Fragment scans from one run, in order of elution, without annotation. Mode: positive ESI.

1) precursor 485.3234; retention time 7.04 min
<peaks>
• 95.0871 : 3
• 134.1174 : 4
• 135.1033 : 3
• 141.1264 : 3
• 145.1013 : 3
• 147.1147 : 4
• 157.1056 : 3
• 165.0307 : 3
• 173.1339 : 3
• 179.0586 : 3
• 203.0306 : 26
• 203.1809 : 3
• 204.0301 : 3
• 204.0487 : 3
• 230.1537 : 3
• 241.2058 : 6
• 242.1877 : 3
• 251.1360 : 4
• 252.8483 : 3
• 253.1868 : 3
• 269.1865 : 6
• 270.2029 : 3
• 298.1372 : 3
• 301.1378 : 3
• 331.1942 : 3
• 343.2246 : 3
• 349.2719 : 3
• 354.9445 : 3
• 367.3073 : 3
• 379.2613 : 3
• 403.3358 : 3
• 413.2888 : 4
• 441.3364 : 5
• 467.3174 : 5
• 468.3181 : 6
• 485.3264 : 100
</peaks>

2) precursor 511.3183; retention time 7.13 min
<peaks>
• 95.0877 : 44
• 104.1082 : 53
• 117.0503 : 57
• 135.1122 : 40
• 137.0577 : 75
• 140.8982 : 41
• 155.0118 : 41
• 158.0820 : 49
• 165.0635 : 52
• 167.0613 : 44
• 170.9732 : 41
• 179.0634 : 39
• 184.0672 : 55
• 220.0996 : 38
• 227.0598 : 46
• 243.1357 : 40
• 248.0572 : 48
• 254.1182 : 55
• 306.0297 : 44
• 315.1451 : 41
• 330.1655 : 41
• 343.2200 : 44
• 345.2397 : 40
• 355.2210 : 52
• 360.1328 : 54
• 367.3139 : 49
• 398.2747 : 39
• 420.2106 : 52
• 441.0903 : 64
• 443.3376 : 39
• 454.3830 : 44
• 477.2552 : 44
• 482.8409 : 43
• 497.2912 : 40
• 508.2956 : 51
• 509.3246 : 100
</peaks>

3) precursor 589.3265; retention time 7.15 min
<peaks>
• 101.0629 : 6
• 105.0700 : 11
• 124.0817 : 6
• 189.1239 : 6
• 195.1208 : 6
• 222.1628 : 6
• 227.1832 : 7
• 245.1886 : 6
• 246.9962 : 6
• 269.2320 : 6
• 270.1602 : 6
• 273.1648 : 6
• 273.2208 : 7
• 277.2155 : 8
• 311.0642 : 8
• 313.1450 : 8
• 313.2936 : 6
• 315.1274 : 8
• 316.1404 : 6
• 317.1477 : 100
• 317.2300 : 6
• 318.1517 : 40
• 319.1648 : 29
• 323.1593 : 6
• 327.1391 : 6
• 330.1481 : 6
• 341.2252 : 6
• 341.2657 : 6
• 373.1890 : 8
• 378.2733 : 6
• 441.2610 : 9
• 507.2995 : 10
• 508.3185 : 11
• 509.3272 : 45
• 510.3167 : 8
• 511.3403 : 7
</peaks>

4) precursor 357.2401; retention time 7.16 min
<peaks>
• 91.0696 : 38
• 105.0710 : 33
• 106.0893 : 38
• 115.0736 : 35
• 119.9620 : 36
• 120.0900 : 34
• 134.0019 : 38
• 134.0180 : 33
• 141.0708 : 100
• 145.0961 : 34
• 147.0782 : 47
• 148.0742 : 37
• 149.1320 : 40
• 155.0664 : 34
• 159.1103 : 35
• 161.0914 : 38
• 173.0615 : 33
• 191.1379 : 42
• 193.1088 : 38
• 200.1086 : 36
• 201.0680 : 43
• 219.1059 : 36
• 227.1696 : 38
• 231.1567 : 34
• 231.2081 : 35
• 232.1320 : 34
• 284.2468 : 33
• 285.0727 : 34
• 301.2235 : 35
• 311.1261 : 63
• 313.1484 : 57
• 326.2480 : 49
• 327.2452 : 35
• 329.1308 : 43
• 331.1620 : 66
• 357.2415 : 33
</peaks>

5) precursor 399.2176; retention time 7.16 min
<peaks>
• 95.0976 : 13
• 107.0878 : 13
• 109.0260 : 13
• 115.0929 : 11
• 131.0887 : 26
• 133.1072 : 11
• 136.1088 : 9
• 138.9796 : 10
• 149.0928 : 10
• 154.0174 : 11
• 157.9992 : 30
• 159.0084 : 100
• 160.0122 : 26
• 169.0738 : 15
• 171.0202 : 11
• 172.9995 : 11
• 183.1181 : 13
• 195.1399 : 10
• 205.0286 : 9
• 209.0922 : 12
• 228.1137 : 10
• 254.2072 : 12
• 275.1317 : 10
• 281.2292 : 10
• 285.0905 : 10
• 297.1752 : 10
• 301.1095 : 13
• 313.1726 : 42
• 314.1889 : 10
• 315.1664 : 11
• 355.0937 : 10
• 366.2507 : 11
• 369.1893 : 11
• 379.1801 : 10
• 397.2945 : 12
• 399.2214 : 11
</peaks>

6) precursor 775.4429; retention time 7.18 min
<peaks>
• 150.0984 : 5
• 159.0089 : 8
• 176.1461 : 5
• 226.9550 : 6
• 277.2153 : 5
• 284.1772 : 5
• 306.0891 : 6
• 307.0961 : 6
• 313.0536 : 6
• 313.1801 : 27
• 314.1798 : 5
• 350.1346 : 5
• 353.1912 : 5
• 354.2130 : 5
• 357.1631 : 5
• 357.2388 : 46
• 358.2389 : 13
• 361.2289 : 6
• 396.2548 : 5
• 399.2170 : 100
• 400.2191 : 31
• 400.2526 : 14
• 401.2196 : 9
• 403.2271 : 5
• 415.2565 : 7
• 419.2241 : 5
• 426.2744 : 7
• 429.4648 : 6
• 441.3279 : 6
• 444.2057 : 5
• 499.2639 : 6
• 577.3963 : 6
• 587.3474 : 7
• 621.4210 : 6
• 639.2432 : 5
• 639.3841 : 5
</peaks>

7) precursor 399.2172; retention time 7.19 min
<peaks>
• 95.0897 : 21
• 97.9934 : 24
• 117.0675 : 25
• 119.0829 : 19
• 121.1024 : 15
• 131.0647 : 24
• 134.1055 : 22
• 141.1250 : 18
• 148.1153 : 13
• 149.0201 : 22
• 156.0567 : 22
• 158.0010 : 27
• 159.0078 : 100
• 160.0069 : 14
• 164.0780 : 19
• 171.1085 : 21
• 175.1147 : 18
• 194.9396 : 18
• 195.0925 : 16
• 202.1264 : 14
• 211.0679 : 20
• 225.1654 : 19
• 239.0905 : 20
• 241.0269 : 14
• 287.1222 : 26
• 301.0989 : 16
• 313.1785 : 27
• 314.1882 : 18
• 315.1626 : 31
• 315.1944 : 18
• 329.2078 : 16
• 333.1736 : 16
• 365.3293 : 16
• 371.2146 : 15
• 379.2097 : 13
• 399.2171 : 19
</peaks>

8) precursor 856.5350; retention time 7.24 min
<peaks>
• 158.9564 : 14
• 200.9567 : 12
• 209.1553 : 12
• 226.9400 : 14
• 292.9121 : 12
• 294.9354 : 10
• 313.1394 : 11
• 319.1628 : 10
• 322.2290 : 10
• 326.1060 : 11
• 329.2041 : 10
• 349.2708 : 12
• 351.1815 : 11
• 386.1786 : 10
• 396.2238 : 10
• 399.2004 : 10
• 399.2472 : 10
• 400.8603 : 11
• 418.1771 : 15
• 426.1754 : 10
• 428.1827 : 11
• 430.9091 : 11
• 437.3030 : 13
• 448.7300 : 13
• 499.0010 : 11
• 517.2996 : 14
• 531.3271 : 11
• 533.3370 : 13
• 588.2684 : 10
• 709.6961 : 13
• 715.0397 : 11
• 746.4267 : 29
• 747.4256 : 26
• 772.4622 : 11
• 790.3417 : 11
• 856.5369 : 100
</peaks>

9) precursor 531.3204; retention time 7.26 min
<peaks>
• 120.9668 : 5
• 157.1003 : 4
• 160.1230 : 6
• 161.1268 : 4
• 205.0856 : 4
• 205.1141 : 4
• 207.1371 : 4
• 213.1698 : 5
• 233.1277 : 4
• 252.2690 : 4
• 257.0742 : 4
• 262.9339 : 4
• 285.1477 : 4
• 300.1090 : 6
• 314.2733 : 4
• 337.2624 : 5
• 349.1858 : 4
• 353.2960 : 4
• 375.2714 : 4
• 381.1349 : 4
• 382.3053 : 4
• 385.1864 : 5
• 401.2156 : 4
• 418.2469 : 4
• 426.2376 : 4
• 428.2039 : 4
• 431.1494 : 4
• 451.2806 : 6
• 462.2755 : 4
• 493.3275 : 4
• 495.3443 : 100
• 496.3487 : 32
• 497.3626 : 5
• 501.2939 : 5
• 515.2880 : 4
• 531.3240 : 21
</peaks>

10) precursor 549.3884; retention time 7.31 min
<peaks>
• 121.0651 : 4
• 135.0774 : 5
• 141.1226 : 4
• 147.0346 : 6
• 160.0774 : 6
• 169.0167 : 4
• 173.1319 : 4
• 186.0787 : 4
• 190.1621 : 4
• 194.9368 : 5
• 205.1594 : 5
• 258.7422 : 4
• 262.9195 : 4
• 263.1303 : 4
• 297.1779 : 100
• 298.1819 : 28
• 300.2430 : 4
• 305.1945 : 5
• 311.2424 : 5
• 329.2546 : 4
• 333.2389 : 4
• 338.1826 : 5
• 377.2202 : 4
• 397.2662 : 6
• 398.1314 : 5
• 404.3023 : 5
• 445.3468 : 4
• 447.3167 : 4
• 481.3654 : 16
• 482.3618 : 8
• 491.3089 : 48
• 491.4499 : 5
• 492.3008 : 10
• 492.3187 : 6
• 492.3276 : 6
• 521.3450 : 5
</peaks>

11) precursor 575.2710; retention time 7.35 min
<peaks>
• 109.1049 : 3
• 121.0956 : 2
• 127.1087 : 2
• 139.1083 : 3
• 147.1140 : 2
• 155.1032 : 3
• 175.1487 : 2
• 177.1190 : 2
• 189.1178 : 3
• 233.1453 : 3
• 245.1876 : 3
• 249.1581 : 2
• 264.1220 : 2
• 275.2003 : 3
• 285.2169 : 4
• 293.1979 : 3
• 305.0029 : 2
• 315.1444 : 2
• 333.1986 : 3
• 368.9972 : 2
• 420.3403 : 3
• 437.3607 : 3
• 438.8895 : 2
• 442.7169 : 3
• 457.2431 : 3
• 473.3624 : 2
• 492.2658 : 2
• 494.3522 : 2
• 495.3446 : 100
• 496.2784 : 3
• 496.3465 : 44
• 497.3515 : 5
• 497.4811 : 2
• 573.2485 : 3
• 573.3801 : 3
• 575.2734 : 3
</peaks>

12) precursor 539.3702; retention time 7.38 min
<peaks>
• 136.0926 : 4
• 150.0545 : 3
• 157.0977 : 3
• 161.1354 : 4
• 195.1121 : 4
• 200.9579 : 4
• 221.1876 : 4
• 223.1841 : 4
• 226.9520 : 3
• 236.9935 : 3
• 243.1652 : 10
• 259.1648 : 57
• 260.1675 : 6
• 290.0888 : 4
• 310.1799 : 3
• 369.3217 : 4
• 376.2511 : 3
• 378.3425 : 4
• 401.2683 : 9
• 402.2698 : 6
• 408.1736 : 3
• 410.0736 : 3
• 453.2145 : 3
• 461.3491 : 5
• 462.3294 : 4
• 471.3393 : 4
• 472.2514 : 4
• 473.3895 : 5
• 477.3330 : 7
• 478.3420 : 7
• 479.3495 : 27
• 480.3555 : 10
• 481.3759 : 4
• 487.3691 : 5
• 537.3669 : 6
• 539.3718 : 100
</peaks>

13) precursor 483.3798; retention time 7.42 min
<peaks>
• 121.0959 : 2
• 132.9924 : 2
• 135.1161 : 2
• 141.0896 : 2
• 173.0771 : 2
• 177.0161 : 2
• 178.1193 : 2
• 194.9370 : 2
• 199.1356 : 2
• 211.1461 : 2
• 244.0303 : 2
• 294.1739 : 2
• 305.1426 : 2
• 314.2625 : 2
• 329.2621 : 2
• 339.1763 : 2
• 344.1904 : 2
• 344.9255 : 2
• 345.2028 : 2
• 358.3299 : 3
• 359.1705 : 2
• 361.1761 : 2
• 369.1930 : 2
• 369.2350 : 2
• 372.8616 : 2
• 381.7721 : 2
• 464.1469 : 2
• 465.3639 : 2
• 467.3123 : 2
• 469.3102 : 2
• 481.2659 : 2
• 481.3321 : 2
• 481.3686 : 3
• 481.4522 : 2
• 481.7134 : 2
• 483.3826 : 100
</peaks>

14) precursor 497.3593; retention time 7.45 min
<peaks>
• 106.9625 : 4
• 121.0604 : 4
• 147.1123 : 3
• 168.0768 : 3
• 175.1126 : 4
• 179.0666 : 4
• 180.1147 : 3
• 183.0808 : 3
• 190.1683 : 5
• 226.9491 : 4
• 231.0982 : 3
• 245.1077 : 3
• 253.2820 : 3
• 276.1689 : 3
• 277.1629 : 4
• 312.8748 : 3
• 313.2515 : 4
• 314.2668 : 3
• 315.1812 : 3
• 321.2305 : 3
• 337.2082 : 4
• 345.1815 : 6
• 345.2414 : 64
• 346.2427 : 8
• 355.2626 : 5
• 356.2205 : 4
• 356.2655 : 4
• 360.2660 : 4
• 371.2640 : 3
• 372.2535 : 6
• 381.1278 : 4
• 395.2155 : 3
• 452.8851 : 3
• 479.3464 : 4
• 495.3435 : 34
• 497.3616 : 100
</peaks>

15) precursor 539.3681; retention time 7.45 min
<peaks>
• 117.0657 : 20
• 143.0898 : 18
• 151.1367 : 14
• 158.9669 : 13
• 183.1239 : 23
• 185.1385 : 18
• 187.0117 : 18
• 188.0091 : 19
• 278.8452 : 15
• 308.1649 : 14
• 319.1615 : 14
• 327.2245 : 32
• 335.1501 : 15
• 354.1763 : 15
• 359.2091 : 15
• 367.1433 : 15
• 369.3375 : 14
• 387.2561 : 28
• 389.2521 : 20
• 406.2347 : 20
• 409.3091 : 17
• 414.9128 : 14
• 423.2074 : 15
• 426.2384 : 15
• 436.3435 : 15
• 447.8886 : 15
• 453.2494 : 20
• 457.3430 : 14
• 476.3787 : 21
• 477.3389 : 14
• 478.3488 : 39
• 479.3511 : 23
• 521.2650 : 16
• 536.3293 : 15
• 537.3502 : 40
• 539.3714 : 100
</peaks>

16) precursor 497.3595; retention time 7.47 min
<peaks>
• 107.0899 : 6
• 137.0695 : 6
• 151.1120 : 6
• 174.0841 : 6
• 191.1022 : 5
• 226.9431 : 6
• 229.1219 : 6
• 229.1972 : 7
• 231.0987 : 6
• 231.1356 : 6
• 244.0957 : 6
• 276.1593 : 5
• 280.1890 : 6
• 327.2169 : 5
• 328.2196 : 5
• 341.1721 : 6
• 344.2276 : 5
• 345.2389 : 52
• 345.3391 : 6
• 346.2401 : 7
• 347.1911 : 18
• 349.1858 : 5
• 355.2540 : 9
• 356.2311 : 6
• 357.2310 : 5
• 359.2236 : 5
• 370.3184 : 5
• 372.2434 : 6
• 385.2098 : 5
• 411.2393 : 6
• 438.2989 : 5
• 457.1210 : 6
• 479.3188 : 5
• 479.3561 : 5
• 495.3449 : 60
• 497.3608 : 100
</peaks>

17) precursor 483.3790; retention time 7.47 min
<peaks>
• 97.1012 : 12
• 133.1004 : 12
• 139.0383 : 12
• 164.0450 : 10
• 173.0930 : 16
• 191.1022 : 10
• 203.0246 : 11
• 238.0334 : 8
• 249.1437 : 14
• 253.1074 : 7
• 267.9629 : 7
• 269.2383 : 10
• 289.1372 : 10
• 321.1266 : 9
• 325.1979 : 9
• 329.2456 : 10
• 330.2418 : 9
• 331.2009 : 13
• 333.1923 : 7
• 341.1782 : 9
• 346.7801 : 7
• 347.1945 : 32
• 347.8557 : 8
• 348.1948 : 19
• 349.1709 : 12
• 375.1827 : 8
• 395.3018 : 10
• 397.2153 : 10
• 408.2582 : 7
• 423.2189 : 11
• 423.3090 : 8
• 477.4644 : 7
• 480.3650 : 8
• 481.2771 : 9
• 481.3616 : 29
• 483.3845 : 100
</peaks>

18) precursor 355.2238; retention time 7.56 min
<peaks>
• 99.0641 : 15
• 121.1026 : 14
• 123.0794 : 12
• 123.1169 : 15
• 124.1193 : 13
• 125.0255 : 14
• 133.1004 : 14
• 140.9858 : 16
• 155.0467 : 12
• 157.1003 : 16
• 175.0702 : 15
• 185.0705 : 12
• 201.1573 : 13
• 206.0787 : 11
• 210.9959 : 17
• 215.0930 : 17
• 225.0463 : 14
• 233.1138 : 16
• 234.8599 : 15
• 244.0647 : 11
• 251.0441 : 11
• 255.2078 : 15
• 267.1646 : 21
• 273.1876 : 11
• 274.0929 : 16
• 281.1392 : 17
• 285.1731 : 57
• 286.1823 : 27
• 288.1702 : 12
• 303.1825 : 100
• 304.1841 : 23
• 314.2169 : 17
• 321.1987 : 11
• 322.1938 : 19
• 332.2049 : 22
• 335.1933 : 11
</peaks>

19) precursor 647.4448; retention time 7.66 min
<peaks>
• 140.1173 : 15
• 157.1001 : 15
• 177.1643 : 14
• 185.1352 : 18
• 235.0914 : 15
• 239.1828 : 14
• 251.1005 : 16
• 261.1423 : 19
• 262.1982 : 16
• 273.1609 : 14
• 288.9189 : 25
• 305.9216 : 15
• 311.2229 : 20
• 312.2181 : 21
• 337.2071 : 14
• 337.3021 : 20
• 348.2487 : 14
• 359.1740 : 21
• 359.2167 : 100
• 360.2225 : 25
• 361.2264 : 43
• 376.2006 : 17
• 435.1581 : 15
• 444.8976 : 15
• 450.8319 : 15
• 457.2139 : 15
• 489.2183 : 21
• 497.3486 : 18
• 537.3707 : 14
• 588.2684 : 15
• 644.4257 : 18
• 645.2191 : 21
• 645.2999 : 17
• 645.3734 : 42
• 645.4141 : 17
• 647.4457 : 91
</peaks>

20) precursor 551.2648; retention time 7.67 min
<peaks>
• 122.1075 : 16
• 143.0869 : 20
• 164.9228 : 13
• 174.9962 : 14
• 175.1568 : 13
• 184.0725 : 16
• 199.1018 : 21
• 210.9927 : 13
• 267.9886 : 16
• 275.1377 : 15
• 315.1732 : 16
• 333.0465 : 15
• 347.2096 : 16
• 358.1564 : 13
• 365.2075 : 16
• 369.2157 : 14
• 397.2068 : 13
• 409.2031 : 19
• 413.1944 : 14
• 433.2043 : 16
• 434.1914 : 18
• 441.1527 : 15
• 473.3544 : 13
• 479.3137 : 13
• 488.7932 : 15
• 489.3213 : 15
• 494.2820 : 14
• 506.2200 : 15
• 520.2505 : 26
• 521.2539 : 23
• 522.2519 : 18
• 531.2374 : 31
• 548.3694 : 15
• 549.1666 : 14
• 549.2542 : 100
• 551.2654 : 93
</peaks>

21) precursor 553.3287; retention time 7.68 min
<peaks>
• 107.0467 : 7
• 123.0772 : 7
• 127.1125 : 8
• 135.1192 : 9
• 158.9616 : 7
• 197.0965 : 7
• 224.0650 : 7
• 228.1829 : 7
• 244.1796 : 10
• 271.1420 : 8
• 291.0081 : 8
• 300.2399 : 8
• 307.1973 : 11
• 325.1291 : 7
• 329.1864 : 8
• 345.2289 : 7
• 347.1996 : 8
• 349.9261 : 7
• 351.1334 : 7
• 363.2708 : 8
• 369.2773 : 8
• 381.2747 : 7
• 382.1924 : 8
• 418.1613 : 8
• 419.3464 : 10
• 419.8886 : 7
• 437.3390 : 7
• 441.0153 : 7
• 496.3643 : 8
• 534.2434 : 9
• 538.4006 : 7
• 550.2580 : 14
• 550.6327 : 8
• 551.2609 : 11
• 551.3072 : 7
• 553.3292 : 100
</peaks>

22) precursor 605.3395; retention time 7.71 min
<peaks>
• 133.1029 : 7
• 137.0976 : 6
• 147.1122 : 6
• 159.1250 : 8
• 171.0777 : 6
• 173.0330 : 6
• 213.1263 : 8
• 220.9306 : 5
• 221.1584 : 6
• 231.1056 : 9
• 231.1359 : 7
• 271.2179 : 6
• 277.0965 : 7
• 294.1199 : 7
• 309.1298 : 6
• 333.2074 : 8
• 335.2338 : 6
• 348.1934 : 11
• 363.1121 : 8
• 365.1819 : 8
• 399.3725 : 7
• 403.1560 : 7
• 416.3042 : 6
• 421.2607 : 8
• 431.3855 : 6
• 452.1694 : 8
• 495.2263 : 7
• 537.3584 : 100
• 538.3622 : 51
• 538.7017 : 7
• 539.3391 : 11
• 539.3713 : 13
• 544.3100 : 6
• 551.3951 : 7
• 554.2354 : 6
• 602.4003 : 7
</peaks>

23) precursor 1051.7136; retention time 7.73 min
<peaks>
• 289.1949 : 5
• 299.1927 : 4
• 381.1973 : 5
• 389.1731 : 6
• 435.1683 : 7
• 447.8965 : 5
• 483.3140 : 4
• 508.3232 : 4
• 516.4138 : 7
• 523.2655 : 6
• 525.3434 : 5
• 535.3622 : 4
• 537.3572 : 100
• 537.4412 : 6
• 538.3589 : 45
• 539.2880 : 4
• 539.3688 : 15
• 547.3938 : 7
• 548.3333 : 5
• 548.4028 : 5
• 558.9489 : 6
• 576.2975 : 6
• 606.3383 : 6
• 617.2910 : 5
• 619.2654 : 6
• 647.2390 : 5
• 692.4169 : 4
• 693.4254 : 5
• 697.2668 : 8
• 698.2183 : 4
• 698.2814 : 5
• 739.5679 : 5
• 749.4998 : 5
• 759.7888 : 5
• 851.5915 : 7
• 985.5931 : 4
</peaks>

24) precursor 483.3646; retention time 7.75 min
<peaks>
• 121.0367 : 13
• 175.1081 : 11
• 181.0502 : 11
• 189.0743 : 11
• 191.1065 : 17
• 192.1062 : 20
• 209.0258 : 9
• 237.1190 : 10
• 244.1763 : 15
• 260.1689 : 10
• 267.1228 : 10
• 283.2383 : 10
• 299.2060 : 10
• 305.0834 : 12
• 305.2016 : 11
• 311.1863 : 12
• 313.2479 : 24
• 322.2184 : 10
• 325.1939 : 10
• 329.2427 : 24
• 332.0957 : 9
• 341.2410 : 16
• 342.2637 : 12
• 345.2397 : 10
• 347.1875 : 9
• 349.1964 : 11
• 356.2232 : 11
• 369.1776 : 9
• 397.3194 : 13
• 415.2776 : 10
• 419.3527 : 9
• 425.2270 : 10
• 479.2049 : 12
• 481.2639 : 19
• 481.3628 : 100
• 483.3650 : 86
</peaks>

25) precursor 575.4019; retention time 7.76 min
<peaks>
• 93.0669 : 5
• 113.0925 : 5
• 121.1002 : 5
• 124.1214 : 5
• 151.0629 : 6
• 170.1363 : 5
• 173.0770 : 5
• 199.1384 : 6
• 235.1983 : 7
• 237.1895 : 5
• 237.2201 : 10
• 265.1196 : 5
• 277.2085 : 5
• 293.1629 : 8
• 295.2154 : 7
• 299.1949 : 100
• 300.1998 : 24
• 315.2263 : 6
• 317.1089 : 5
• 323.1961 : 19
• 329.2058 : 6
• 330.1908 : 5
• 355.2173 : 6
• 408.9537 : 5
• 417.3922 : 5
• 475.3831 : 5
• 489.3611 : 6
• 491.3222 : 6
• 493.3283 : 5
• 494.3365 : 6
• 495.3395 : 9
• 496.3383 : 6
• 525.3198 : 6
• 531.2687 : 5
• 560.3698 : 5
• 573.4114 : 8
</peaks>

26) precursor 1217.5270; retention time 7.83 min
<peaks>
• 233.1063 : 16
• 282.9639 : 14
• 372.9346 : 17
• 405.1915 : 14
• 441.1782 : 11
• 441.2074 : 8
• 483.1647 : 12
• 509.1980 : 10
• 550.3523 : 7
• 579.4304 : 9
• 599.3354 : 6
• 607.3132 : 10
• 608.1177 : 9
• 608.2355 : 10
• 609.2732 : 100
• 610.2687 : 42
• 610.9233 : 6
• 611.2611 : 17
• 612.2669 : 9
• 612.3014 : 16
• 613.7451 : 12
• 617.2358 : 8
• 622.5624 : 8
• 635.2993 : 10
• 670.2019 : 13
• 685.3618 : 12
• 764.7880 : 11
• 821.4306 : 13
• 875.4864 : 8
• 880.9704 : 13
• 913.4090 : 10
• 921.5287 : 12
• 946.3483 : 9
• 1113.3387 : 7
• 1152.9965 : 6
• 1214.4557 : 10
</peaks>

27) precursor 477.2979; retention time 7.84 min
<peaks>
• 105.0709 : 8
• 163.1412 : 12
• 184.0834 : 8
• 189.0441 : 11
• 200.9990 : 9
• 279.1668 : 8
• 285.0902 : 10
• 287.2043 : 8
• 299.1991 : 7
• 300.1982 : 7
• 303.2403 : 7
• 311.2307 : 8
• 313.2435 : 7
• 322.0080 : 7
• 326.1779 : 9
• 327.2211 : 7
• 329.2568 : 10
• 347.2136 : 10
• 349.2039 : 8
• 354.2651 : 7
• 356.2306 : 9
• 363.1946 : 9
• 371.2452 : 8
• 389.1409 : 8
• 389.1723 : 6
• 401.3027 : 7
• 407.1807 : 8
• 409.2917 : 6
• 409.3441 : 8
• 418.1568 : 8
• 422.2977 : 11
• 437.2886 : 7
• 459.3271 : 7
• 466.2414 : 7
• 475.3174 : 9
• 477.2934 : 100
</peaks>

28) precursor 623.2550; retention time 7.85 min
<peaks>
• 123.0461 : 20
• 169.0866 : 20
• 175.1410 : 17
• 222.1415 : 22
• 247.0582 : 18
• 262.9206 : 18
• 278.8610 : 17
• 325.2795 : 17
• 349.2075 : 47
• 350.2287 : 25
• 353.1871 : 19
• 357.2192 : 18
• 465.2321 : 18
• 474.2859 : 17
• 484.2762 : 17
• 485.1349 : 22
• 491.2062 : 41
• 503.2334 : 23
• 503.3173 : 56
• 522.7866 : 20
• 524.7998 : 17
• 534.2429 : 22
• 536.2402 : 21
• 537.2499 : 21
• 538.2476 : 38
• 541.3204 : 17
• 561.2059 : 18
• 565.2411 : 42
• 581.2742 : 21
• 582.2839 : 18
• 607.2622 : 25
• 620.3053 : 40
• 621.3027 : 36
• 621.3375 : 25
• 621.3885 : 47
• 623.2578 : 100
</peaks>

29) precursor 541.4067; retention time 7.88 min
<peaks>
• 119.0916 : 10
• 121.1046 : 10
• 125.0587 : 11
• 132.0553 : 10
• 133.0612 : 11
• 137.0996 : 9
• 147.1215 : 10
• 168.0969 : 10
• 173.0718 : 11
• 186.9975 : 10
• 197.1298 : 10
• 206.0222 : 13
• 217.1007 : 18
• 234.1465 : 13
• 241.0424 : 10
• 260.0950 : 9
• 274.0300 : 10
• 287.0863 : 10
• 295.1269 : 13
• 299.0958 : 11
• 343.1867 : 12
• 349.2161 : 14
• 350.6931 : 10
• 365.0212 : 10
• 383.2159 : 11
• 392.8124 : 11
• 411.2872 : 10
• 461.1502 : 10
• 480.3557 : 19
• 484.3463 : 11
• 524.3577 : 9
• 530.2209 : 11
• 537.9526 : 11
• 538.3589 : 25
• 539.3552 : 19
• 541.4032 : 100
</peaks>

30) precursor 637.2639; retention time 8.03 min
<peaks>
• 121.1003 : 11
• 147.0830 : 12
• 158.9641 : 10
• 199.1442 : 10
• 227.2159 : 10
• 238.1162 : 14
• 262.9274 : 10
• 311.2148 : 20
• 338.0705 : 10
• 347.0432 : 10
• 349.2341 : 33
• 350.2586 : 13
• 365.2498 : 11
• 378.2303 : 11
• 443.0237 : 11
• 473.1974 : 13
• 515.2958 : 17
• 517.3209 : 14
• 518.3283 : 12
• 527.2021 : 11
• 532.2581 : 10
• 543.3392 : 12
• 559.2313 : 69
• 560.2363 : 53
• 561.2345 : 17
• 587.2253 : 50
• 588.2366 : 19
• 617.3350 : 10
• 617.8246 : 11
• 619.2535 : 100
• 620.2599 : 48
• 620.3302 : 10
• 621.2641 : 16
• 635.2586 : 15
• 635.2861 : 18
• 637.2716 : 18
</peaks>

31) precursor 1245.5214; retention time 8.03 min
<peaks>
• 226.9516 : 10
• 327.1495 : 13
• 430.9303 : 10
• 431.3022 : 12
• 528.3534 : 12
• 571.1155 : 13
• 585.8967 : 9
• 591.2559 : 6
• 605.2162 : 8
• 605.2524 : 24
• 606.3722 : 9
• 609.2719 : 100
• 610.2693 : 64
• 611.1302 : 7
• 611.2706 : 29
• 612.6169 : 7
• 613.7553 : 6
• 619.5622 : 7
• 631.2457 : 13
• 631.2610 : 11
• 632.2434 : 14
• 637.2473 : 10
• 637.2875 : 10
• 638.3028 : 13
• 641.2526 : 9
• 659.2374 : 9
• 660.2342 : 16
• 660.2853 : 14
• 661.2778 : 11
• 708.1656 : 8
• 815.5609 : 10
• 927.8531 : 12
• 993.6685 : 7
• 997.8824 : 8
• 1140.3346 : 11
• 1152.0242 : 9
</peaks>

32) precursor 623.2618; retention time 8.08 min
<peaks>
• 109.1076 : 46
• 128.9571 : 27
• 135.0086 : 31
• 142.9400 : 31
• 164.9189 : 85
• 170.1240 : 38
• 218.0884 : 30
• 226.9496 : 85
• 231.2027 : 29
• 237.1382 : 31
• 263.9165 : 27
• 276.9251 : 38
• 297.1761 : 35
• 330.1522 : 27
• 339.1811 : 33
• 349.2033 : 33
• 445.4200 : 30
• 463.4113 : 38
• 466.2904 : 31
• 471.3407 : 30
• 472.3090 : 41
• 479.1195 : 28
• 479.3461 : 30
• 485.1631 : 28
• 501.3264 : 29
• 502.4856 : 36
• 503.2838 : 28
• 503.3216 : 100
• 504.3375 : 64
• 545.2257 : 28
• 547.3444 : 45
• 555.1359 : 28
• 566.2809 : 33
• 605.2521 : 29
• 621.2846 : 43
• 621.4003 : 31
</peaks>

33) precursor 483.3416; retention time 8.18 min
<peaks>
• 105.0712 : 28
• 108.9973 : 38
• 121.1071 : 32
• 134.0989 : 42
• 147.0422 : 39
• 163.0222 : 35
• 163.1518 : 41
• 189.0830 : 28
• 229.1915 : 34
• 245.0516 : 32
• 253.1932 : 27
• 260.1695 : 26
• 262.9149 : 37
• 265.1268 : 30
• 275.2114 : 25
• 295.0969 : 37
• 315.3931 : 34
• 349.1267 : 42
• 349.2184 : 34
• 349.6550 : 65
• 351.2388 : 69
• 357.2100 : 34
• 369.2077 : 39
• 369.3314 : 31
• 370.1619 : 25
• 371.2347 : 26
• 375.2256 : 34
• 387.2206 : 28
• 390.2302 : 41
• 413.1955 : 25
• 436.6552 : 39
• 440.3225 : 25
• 480.3744 : 30
• 481.3562 : 45
• 481.4204 : 100
• 483.3478 : 70
</peaks>

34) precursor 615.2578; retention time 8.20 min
<peaks>
• 105.0304 : 7
• 105.0732 : 5
• 137.1326 : 5
• 161.1347 : 5
• 199.1418 : 6
• 201.1210 : 5
• 223.1073 : 6
• 225.1601 : 6
• 225.2228 : 5
• 281.1931 : 6
• 294.9363 : 6
• 296.1235 : 5
• 317.2480 : 6
• 321.2198 : 5
• 333.0911 : 5
• 347.2070 : 5
• 357.2097 : 6
• 377.2989 : 6
• 401.2522 : 6
• 437.2589 : 5
• 455.3661 : 6
• 533.3345 : 7
• 535.3348 : 11
• 536.3523 : 5
• 537.2249 : 5
• 539.2411 : 100
• 539.3478 : 13
• 540.2484 : 31
• 541.2500 : 9
• 542.2506 : 5
• 552.2789 : 5
• 556.2427 : 6
• 583.2321 : 5
• 591.2668 : 7
• 593.2913 : 6
• 613.3572 : 10
</peaks>

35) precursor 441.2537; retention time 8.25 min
<peaks>
• 98.9769 : 12
• 105.0709 : 16
• 115.0864 : 9
• 132.0874 : 12
• 135.1284 : 13
• 138.0614 : 14
• 169.0168 : 11
• 173.0797 : 17
• 175.1174 : 14
• 178.1299 : 16
• 203.1379 : 12
• 227.1399 : 8
• 249.1712 : 10
• 257.1475 : 10
• 289.2013 : 11
• 295.2125 : 13
• 311.1971 : 9
• 341.2246 : 5
• 348.3233 : 17
• 350.2760 : 7
• 355.2549 : 10
• 357.2179 : 10
• 372.2355 : 10
• 373.2692 : 100
• 373.7883 : 8
• 374.2733 : 38
• 374.4543 : 5
• 375.2480 : 14
• 375.2827 : 11
• 376.7531 : 7
• 395.2422 : 8
• 427.3022 : 10
</peaks>

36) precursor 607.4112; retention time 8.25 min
<peaks>
• 125.0944 : 21
• 155.0837 : 18
• 200.9572 : 32
• 215.1440 : 21
• 226.9459 : 36
• 238.1530 : 17
• 265.9532 : 25
• 273.1381 : 25
• 273.1808 : 18
• 288.9238 : 18
• 290.2480 : 19
• 294.1569 : 22
• 295.1533 : 21
• 308.1956 : 17
• 313.1944 : 17
• 324.1935 : 18
• 339.1873 : 18
• 365.2496 : 19
• 373.2645 : 18
• 374.2643 : 19
• 377.2631 : 21
• 403.2789 : 17
• 422.3102 : 18
• 446.3953 : 18
• 524.3352 : 18
• 531.2437 : 17
• 540.3509 : 20
• 548.2452 : 29
• 549.2184 : 20
• 550.2521 : 51
• 551.2607 : 43
• 559.2369 : 20
• 565.3418 : 17
• 591.2596 : 43
• 593.2607 : 19
• 607.4113 : 100
</peaks>

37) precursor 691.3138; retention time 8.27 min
<peaks>
• 129.9849 : 12
• 172.0342 : 11
• 184.0675 : 11
• 226.9508 : 18
• 250.1841 : 11
• 281.1393 : 13
• 287.1610 : 12
• 288.9241 : 14
• 346.6727 : 14
• 349.9375 : 15
• 352.9050 : 14
• 362.9221 : 11
• 365.2996 : 13
• 371.2152 : 12
• 373.2348 : 12
• 380.2032 : 12
• 389.2005 : 14
• 392.2138 : 11
• 396.2562 : 12
• 474.3300 : 11
• 493.2747 : 11
• 503.3146 : 13
• 553.1484 : 12
• 556.5987 : 11
• 609.3410 : 11
• 621.7787 : 12
• 623.2604 : 27
• 624.2653 : 12
• 631.4733 : 11
• 687.4311 : 14
• 689.2577 : 17
• 689.3436 : 12
• 689.4434 : 25
• 689.4899 : 11
• 689.5369 : 11
• 691.3105 : 100
</peaks>

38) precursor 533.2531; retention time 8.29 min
<peaks>
• 119.0874 : 11
• 172.1307 : 9
• 199.1414 : 9
• 213.1550 : 8
• 238.1408 : 9
• 242.2430 : 8
• 252.0920 : 9
• 252.1710 : 7
• 257.2413 : 12
• 276.1560 : 10
• 295.1990 : 7
• 313.2012 : 7
• 343.2276 : 8
• 345.3214 : 9
• 425.1494 : 10
• 433.2882 : 7
• 471.4042 : 7
• 473.4286 : 7
• 477.2078 : 7
• 477.2544 : 7
• 487.2489 : 12
• 490.2513 : 7
• 492.2704 : 10
• 500.2277 : 8
• 504.2301 : 8
• 505.2618 : 12
• 506.2878 : 9
• 512.3287 : 8
• 513.2390 : 14
• 515.2462 : 92
• 516.2447 : 39
• 516.3425 : 11
• 517.2412 : 8
• 518.2125 : 10
• 530.3961 : 7
• 533.2545 : 100
</peaks>

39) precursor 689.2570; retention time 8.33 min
<peaks>
• 135.0012 : 2
• 207.1716 : 2
• 250.1681 : 2
• 253.1484 : 2
• 258.1186 : 2
• 346.6761 : 2
• 389.1944 : 3
• 433.2757 : 3
• 462.2965 : 2
• 492.3154 : 2
• 515.2154 : 3
• 528.2205 : 3
• 537.1818 : 3
• 537.1966 : 2
• 555.1529 : 2
• 570.2167 : 3
• 579.2519 : 3
• 580.2593 : 4
• 595.2304 : 2
• 598.2156 : 6
• 599.2249 : 6
• 601.2407 : 23
• 602.2495 : 20
• 603.2537 : 11
• 604.2595 : 3
• 613.2253 : 2
• 613.2768 : 3
• 614.2145 : 3
• 621.2869 : 3
• 623.2474 : 4
• 630.2366 : 2
• 657.2340 : 9
• 658.2360 : 8
• 662.2541 : 2
• 686.1696 : 2
• 689.2611 : 100
</peaks>

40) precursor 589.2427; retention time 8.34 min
<peaks>
• 146.1071 : 18
• 187.1473 : 21
• 200.9427 : 22
• 215.0564 : 26
• 226.9474 : 22
• 241.1970 : 22
• 277.2104 : 23
• 319.1963 : 23
• 331.2151 : 19
• 372.2047 : 25
• 387.1337 : 18
• 391.2719 : 19
• 431.3805 : 21
• 477.2466 : 19
• 484.2195 : 19
• 489.3481 : 26
• 493.3802 : 18
• 503.3275 : 17
• 508.2915 : 42
• 509.3042 : 22
• 509.7235 : 24
• 513.2162 : 20
• 523.3326 : 21
• 527.2111 : 18
• 528.3120 : 19
• 528.4080 : 21
• 533.2571 : 100
• 538.7976 : 22
• 543.2376 : 43
• 545.2558 : 19
• 565.2861 : 44
• 587.2264 : 31
• 587.2420 : 44
• 587.4340 : 36
• 587.4726 : 19
• 589.2410 : 59
</peaks>

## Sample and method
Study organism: Scleractinia
Acquired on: maXis
Preparation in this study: Scrapings from ARMS units extracted and analysed by LC-MS/MS on a Bruker maXis qTOF.
Material: ARMS unit scrapings
Method: maXis qTOF LC-MS
Setting: coral reef with pH gradient, Papua New Guinea
Dataset: Papua New Guinea pH gradient ARMS
Tags: marine, coral, ARMS
